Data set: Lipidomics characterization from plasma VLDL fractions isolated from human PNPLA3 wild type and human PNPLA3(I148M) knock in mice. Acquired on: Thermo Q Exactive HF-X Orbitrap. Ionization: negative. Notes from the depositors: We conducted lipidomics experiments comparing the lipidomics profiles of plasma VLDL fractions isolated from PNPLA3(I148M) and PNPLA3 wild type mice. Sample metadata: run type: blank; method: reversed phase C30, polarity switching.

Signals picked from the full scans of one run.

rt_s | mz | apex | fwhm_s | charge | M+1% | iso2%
1528 | 301.8889 | 8.8e4 | 12 | - | - | -
1529 | 259.9361 | 1.5e5 | 9 | - | - | -
1529 | 209.9264 | 1.3e5 | 11 | - | - | -
1529 | 285.9090 | 1.2e5 | 6 | - | - | -
1529 | 222.8781 | 1.2e5 | 8 | - | - | -
1529 | 560.8763 | 9.8e4 | 5 | - | - | -
1529 | 248.8304 | 6.1e4 | 19 | - | - | -
1531 | 303.8869 | 9.1e4 | 11 | - | - | -
1531 | 288.1401 | 6.9e4 | 14 | - | - | -
1531 | 267.0680 | 6.7e4 | 12 | - | - | -
1532 | 216.8795 | 8.3e4 | 8 | - | - | -
1532 | 249.9640 | 6.3e4 | 21 | - | - | -
1533 | 224.8966 | 8.5e4 | 6 | - | - | -
1536 | 356.9241 | 4.5e4 | 9 | - | - | -
1537 | 288.9365 | 1.5e5 | 12 | - | - | -
1538 | 301.1634 | 5.1e4 | 15 | - | - | -
1538 | 329.1579 | 2.6e4 | 5 | - | - | -
1538 | 418.8950 | 2.3e4 | 9 | - | - | -
1539 | 224.8931 | 6.8e4 | 12 | - | - | -
1539 | 305.1582 | 3.1e4 | 5 | - | - | -
1540 | 231.0484 | 4.4e4 | 46 | - | - | -
1541 | 233.1254 | 1.3e5 | 28 | - | - | -
1541 | 476.8606 | 4.0e4 | 21 | - | - | -
1542 | 390.8711 | 1.1e5 | 5 | - | - | -
1542 | 303.9135 | 4.2e4 | 7 | - | - | -
1542 | 414.8900 | 3.8e4 | 38 | - | - | -
1542 | 363.8764 | 3.7e4 | 15 | - | - | -
1543 | 247.9831 | 3.5e4 | 10 | - | - | -
1544 | 429.1722 | 3.8e4 | 13 | - | - | -
1544 | 399.1612 | 3.1e4 | 6 | - | - | -
1544 | 249.1199 | 2.9e4 | 10 | - | - | -
1544 | 248.9929 | 1.5e5 | 10 | - | - | -
1544 | 223.0970 | 3.0e4 | 11 | - | - | -
1545 | 226.9176 | 4.5e4 | 33 | - | - | -
1545 | 606.8186 | 3.2e4 | 11 | - | - | -
1546 | 203.0599 | 1.0e5 | 28 | - | - | -
1546 | 570.8471 | 6.7e4 | 23 | - | - | -
1546 | 446.8455 | 2.8e4 | 9 | - | - | -
1547 | 440.8892 | 1.3e5 | 34 | - | - | -
1547 | 434.8721 | 1.1e5 | 19 | - | - | -
